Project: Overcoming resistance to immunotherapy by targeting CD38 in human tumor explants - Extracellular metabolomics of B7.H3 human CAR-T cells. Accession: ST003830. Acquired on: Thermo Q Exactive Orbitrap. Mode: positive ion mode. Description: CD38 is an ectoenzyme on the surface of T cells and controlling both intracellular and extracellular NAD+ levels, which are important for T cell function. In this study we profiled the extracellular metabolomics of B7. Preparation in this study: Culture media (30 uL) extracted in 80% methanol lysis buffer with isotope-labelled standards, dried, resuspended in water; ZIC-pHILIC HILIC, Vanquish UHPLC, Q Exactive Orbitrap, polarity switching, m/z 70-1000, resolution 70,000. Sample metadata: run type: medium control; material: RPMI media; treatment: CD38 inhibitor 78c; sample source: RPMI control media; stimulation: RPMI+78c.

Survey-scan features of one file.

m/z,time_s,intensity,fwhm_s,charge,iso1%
395.127,297,2.8e6,21,-,-
353.139,297,2.2e6,25,-,-
166.097,297,2.1e6,18,-,-
325.154,297,1.8e6,26,-,-
307.111,297,1.5e6,32,-,-
268.134,297,1.1e6,23,-,-
152.108,297,1.1e6,14,-,-
120.047,297,9.1e5,13,-,-
353.087,297,7.2e5,32,-,-
140.079,297,6.3e5,16,-,-
311.160,297,4.2e5,20,-,-
96.056,297,4.0e5,11,-,-
207.113,298,2.5e6,18,-,-
325.122,298,1.9e6,25,-,-
347.137,298,8.5e5,23,-,-
191.090,298,8.0e5,15,-,-
347.104,298,7.0e5,9,-,-
177.103,298,6.0e5,30,-,-
172.116,298,5.2e5,71,-,-
237.196,298,4.3e5,8,-,-
707.229,298,4.2e5,20,-,-
230.114,299,2.2e6,21,-,-
561.209,299,5.8e5,17,-,-
176.071,299,4.1e5,9,-,-
127.050,300,5.9e5,24,-,-
261.108,300,4.2e5,22,-,-
198.078,301,6.7e5,14,-,-
182.081,301,3.9e5,9,-,-
181.080,302,3.8e5,10,-,-
283.122,302,3.7e5,23,-,-
213.099,304,1.5e6,39,1,13
278.149,304,7.5e5,31,-,-
481.175,304,6.1e5,33,-,-
393.069,304,4.8e5,8,-,-
251.124,304,3.6e5,15,-,-
172.080,305,7.4e5,21,-,-
126.055,305,5.6e5,24,-,-
273.108,305,4.0e5,22,-,-
245.113,306,1.9e6,39,-,-
248.149,306,1.1e6,30,-,-
73.076,306,5.5e5,7,-,-
273.119,306,4.6e5,16,-,-
186.076,307,2.9e6,18,-,-
201.124,307,1.6e6,21,-,-
129.066,307,1.6e6,16,-,-
329.093,307,7.8e5,68,-,-
340.114,307,6.6e5,23,-,-
168.066,307,4.7e5,18,-,-
109.101,307,4.7e5,25,-,-
144.139,307,4.5e5,20,-,-
168.113,307,3.7e5,20,-,-
173.045,308,1.7e6,17,-,-
144.066,308,1.5e6,20,-,-
139.098,308,1.4e6,15,-,-
189.074,308,1.1e6,14,-,-
242.114,308,9.8e5,23,-,-
137.040,308,9.4e5,8,-,-
199.072,308,8.9e5,16,-,-
123.041,308,7.8e5,29,-,-
398.128,308,7.3e5,39,-,-
113.071,308,5.7e5,35,-,-
356.126,308,3.7e5,12,-,-
165.076,308,3.6e5,6,-,-
120.102,308,3.4e5,9,-,-
140.071,308,3.4e5,18,-,-
258.134,309,2.6e6,31,-,-
155.034,309,1.6e6,20,-,-
102.055,309,1.3e6,18,-,-
160.061,309,9.6e5,22,-,-
312.152,309,7.8e5,9,-,-
158.093,309,6.6e5,33,-,-
320.151,309,3.9e5,30,-,-
201.087,310,2.1e6,18,1,13
137.040,310,1.6e6,10,-,-
137.071,310,1.6e6,7,-,-
123.081,310,1.2e6,14,-,-
195.077,310,1.0e6,15,-,-
144.982,310,9.0e5,30,-,-
156.066,310,8.1e5,28,-,-
510.224,310,7.2e5,18,-,-
294.137,310,7.0e5,23,-,-
158.081,310,6.1e5,18,-,-
240.098,310,5.6e5,16,-,-
220.082,310,4.5e5,23,-,-
184.061,310,3.9e5,22,-,-
178.123,310,3.6e5,29,-,-
204.087,312,3.3e6,24,1,11
214.091,312,1.0e6,36,-,-
149.064,313,1.1e6,25,-,-
252.034,313,8.4e5,29,-,-
138.055,313,6.8e5,18,-,-
313.092,313,5.2e5,8,-,-
74.060,313,4.6e5,37,-,-
308.117,313,4.6e5,14,-,-
393.192,313,3.7e5,10,-,-
228.098,314,2.9e6,13,1,10
230.139,314,2.0e6,29,-,-
125.071,314,1.9e6,23,-,-
124.063,314,1.6e6,15,-,-
123.055,314,1.2e6,23,-,-
